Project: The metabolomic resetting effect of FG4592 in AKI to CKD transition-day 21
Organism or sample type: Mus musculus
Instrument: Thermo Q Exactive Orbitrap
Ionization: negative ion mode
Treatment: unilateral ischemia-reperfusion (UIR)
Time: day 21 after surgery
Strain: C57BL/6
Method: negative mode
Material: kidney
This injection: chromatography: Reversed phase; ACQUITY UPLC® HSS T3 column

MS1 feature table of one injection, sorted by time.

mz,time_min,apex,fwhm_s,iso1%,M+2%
188.092,10.95,2.7e4,11,-,-
174.076,10.95,2.5e4,7,-,-
255.086,10.95,2.4e4,12,-,-
125.899,10.96,6.3e4,6,-,-
329.115,10.96,1.2e5,3,-,-
126.928,10.96,2.5e4,18,-,-
353.234,10.97,8.2e4,11,20,-
383.211,10.97,5.0e4,5,-,-
150.000,10.97,3.5e4,7,-,-
598.247,10.97,3.0e4,2,-,-
150.040,10.97,2.3e4,7,-,-
309.207,10.98,2.5e4,7,-,-
94.028,10.98,2.4e4,23,-,-
130.050,10.99,2.6e5,39,-,-
278.140,10.99,3.6e4,7,-,-
274.881,10.99,2.6e4,11,-,-
96.959,10.99,2.5e4,9,-,-
299.098,10.99,2.4e4,8,-,-
117.018,10.99,2.9e5,8,-,-
125.898,11.00,4.6e4,5,-,-
275.097,11.00,2.4e4,9,-,-
139.039,11.01,2.4e4,14,-,-
153.066,11.01,2.4e4,24,-,-
343.995,11.03,2.5e4,29,-,-
126.018,11.04,2.3e5,60,-,-
448.307,11.04,2.8e4,3,-,-
118.014,11.04,2.5e4,22,-,-
135.893,11.05,4.8e5,12,-,-
209.118,11.05,4.4e4,10,-,-
581.241,11.06,2.6e4,7,-,-
145.069,11.06,2.5e4,10,-,-
134.046,11.07,6.2e5,10,-,-
135.970,11.07,4.1e5,26,-,-
138.026,11.07,3.4e4,11,-,-
152.045,11.07,3.0e4,6,-,-
306.998,11.07,2.7e4,5,-,-
241.072,11.07,2.4e4,6,-,-
122.023,11.08,4.7e5,174,-,-
117.018,11.08,2.7e5,5,-,-
187.050,11.08,3.0e4,49,-,-
242.078,11.08,2.6e4,13,-,-
207.102,11.08,7.1e4,5,-,-
125.899,11.08,5.1e4,5,-,-
285.207,11.08,3.2e4,17,-,-
299.098,11.08,3.2e4,7,-,-
192.037,11.08,3.1e4,5,-,-
208.097,11.09,2.8e4,30,-,-
87.007,11.10,3.5e5,4,-,-
151.025,11.11,3.2e5,46,-,-
132.899,11.11,2.6e5,57,-,-
218.949,11.11,3.5e4,37,-,-
141.066,11.11,2.6e4,18,-,-
149.987,11.11,3.4e4,73,-,-
136.014,11.11,2.8e4,21,-,-
146.081,11.11,2.8e4,24,-,-
150.049,11.11,2.7e4,30,-,-
283.104,11.11,2.7e4,10,-,-
174.076,11.11,2.3e4,5,-,-
148.006,11.12,5.0e4,4,-,-
104.952,11.12,2.4e4,14,-,-
130.038,11.12,2.4e4,25,-,-
129.054,11.13,2.1e5,173,-,-
142.923,11.13,1.9e5,7,-,-
125.899,11.13,5.9e4,3,-,-
442.173,11.13,3.0e4,3,-,-
269.088,11.13,2.4e4,14,-,-
118.049,11.13,2.8e5,8,-,-
351.218,11.13,7.6e4,10,26,-
593.130,11.14,2.6e4,4,-,-
193.061,11.14,2.6e4,17,-,-
183.076,11.14,2.6e4,4,-,-
253.144,11.14,2.5e4,1,-,-
166.043,11.14,2.5e4,11,-,-
208.082,11.14,2.5e4,10,-,-
302.089,11.14,4.2e4,4,-,-
369.240,11.14,2.9e4,3,-,-
145.061,11.14,2.9e4,11,-,-
126.038,11.14,2.6e4,5,-,-
299.259,11.14,2.6e4,10,-,-
125.899,11.15,6.0e4,2,-,-
134.046,11.16,5.9e5,3,-,-
134.888,11.16,3.5e4,32,-,-
174.022,11.16,2.4e4,4,-,-
152.045,11.17,3.3e4,14,-,-
258.073,11.17,2.9e4,2,-,-
132.029,11.17,2.7e4,5,-,-
294.179,11.18,1.7e5,9,-,-
271.061,11.18,3.2e4,3,-,-
154.013,11.18,2.6e4,15,-,-
291.990,11.18,2.6e4,3,-,-
152.070,11.18,2.6e4,15,-,-
184.097,11.18,2.4e4,11,-,-
125.899,11.19,4.7e4,3,-,-
316.948,11.19,2.7e4,15,-,-
255.086,11.19,2.8e4,7,-,-
150.041,11.19,2.5e4,7,-,-
242.052,11.19,2.4e4,17,-,-
309.171,11.19,9.5e4,17,-,-
191.045,11.19,2.5e4,4,-,-
124.039,11.21,3.8e5,318,-,-
87.007,11.21,3.7e5,5,-,-
117.018,11.21,3.1e5,4,-,-
125.899,11.21,4.9e4,3,-,-
327.967,11.21,2.9e4,6,-,-
132.011,11.21,2.8e4,49,-,-
192.911,11.22,1.4e5,119,-,-
236.105,11.22,9.5e4,9,-,-
329.153,11.22,4.1e4,7,-,-
150.000,11.22,3.8e4,8,-,-
306.998,11.22,3.3e4,11,-,-
149.988,11.22,3.2e4,24,-,-
352.221,11.22,2.6e4,3,-,-
295.182,11.22,2.3e4,4,-,-
278.140,11.23,1.1e5,4,-,-
356.172,11.23,6.3e4,9,-,-
393.102,11.23,4.3e4,8,-,-
384.186,11.23,3.9e4,3,-,-
309.207,11.23,3.0e4,2,-,-
220.146,11.23,2.9e4,6,-,-
198.113,11.23,2.6e4,9,-,-
104.952,11.23,2.5e4,6,-,-
299.105,11.24,8.2e4,6,-,-
241.119,11.24,2.6e4,14,-,-
346.170,11.24,8.8e4,4,-,-
221.154,11.24,6.0e4,8,-,-
310.990,11.24,5.6e4,16,-,-
180.972,11.24,4.3e4,79,-,-
163.024,11.24,3.9e4,33,-,-
334.996,11.24,3.1e4,13,-,-
208.054,11.24,2.9e4,16,-,-
123.055,11.24,2.7e4,20,-,-
162.055,11.25,4.3e5,4,-,-
117.018,11.25,3.0e5,36,-,-
144.065,11.25,2.6e5,197,-,-
132.899,11.25,2.5e5,6,-,-
309.992,11.25,1.2e5,15,-,-
167.836,11.25,8.6e4,37,-,-
237.061,11.25,5.1e4,40,-,-
127.002,11.25,3.2e4,10,-,-
174.022,11.25,2.4e4,7,-,-
209.066,11.26,5.3e5,28,7,-
158.081,11.26,4.8e5,496,-,-
169.833,11.26,1.1e5,26,-,-
223.101,11.26,1.0e5,5,-,-
245.043,11.26,4.3e4,12,-,-
150.000,11.26,4.1e4,8,-,-
134.889,11.26,3.1e4,3,-,-
136.027,11.26,2.7e4,31,-,-
124.050,11.26,2.6e4,41,-,-
181.061,11.26,2.5e4,7,-,-
256.072,11.27,4.0e5,20,26,-
142.923,11.28,1.9e5,9,-,-
125.899,11.28,4.8e4,2,-,-
194.066,11.28,3.0e4,24,-,-
308.993,11.29,5.4e5,36,-,-
430.977,11.29,4.9e4,10,-,-
269.132,11.29,4.0e4,4,-,-
152.001,11.29,3.1e4,9,-,-
94.028,11.29,2.7e4,25,-,-
179.034,11.30,3.4e4,13,-,-
169.086,11.30,2.9e4,10,-,-
299.098,11.30,2.6e4,11,-,-
134.046,11.31,6.1e5,7,-,-
116.034,11.31,2.5e5,24,-,-
599.255,11.31,8.1e4,3,96,-
350.110,11.31,6.7e4,4,-,-
94.979,11.31,5.1e4,36,-,-
210.066,11.31,4.0e4,13,-,-
545.064,11.31,3.1e4,4,-,-
194.081,11.31,3.0e4,18,-,-
324.021,11.31,2.9e4,3,-,-
87.007,11.31,4.0e5,25,-,-
137.023,11.31,3.2e5,24,-,-
322.179,11.31,1.3e5,3,-,-
148.006,11.31,9.2e4,4,-,-
256.192,11.31,5.8e4,4,-,-
125.899,11.31,5.6e4,4,-,-
171.831,11.31,4.7e4,36,-,-
157.013,11.31,3.6e4,9,-,-
256.846,11.31,3.0e4,9,-,-
179.045,11.31,2.5e4,13,-,-
349.198,11.32,1.0e5,3,-,-
332.208,11.32,6.8e4,4,-,-
324.176,11.32,3.5e4,3,-,-
122.974,11.32,2.5e4,5,-,-
265.145,11.33,3.1e4,16,-,-
96.959,11.33,2.7e4,5,-,-
184.915,11.33,2.6e4,14,-,-
274.047,11.34,3.1e4,4,-,-
159.055,11.34,2.6e4,26,-,-
351.100,11.34,6.6e4,4,-,-
136.998,11.35,4.1e5,13,-,-
290.140,11.35,3.7e4,5,-,-
229.144,11.35,2.4e4,16,-,-
215.165,11.36,1.0e5,18,-,-
275.097,11.36,4.3e4,6,-,-
176.046,11.36,3.1e4,6,-,-
325.202,11.37,2.5e4,12,-,-
166.025,11.37,2.4e4,22,-,-
223.100,11.38,3.2e5,4,14,-
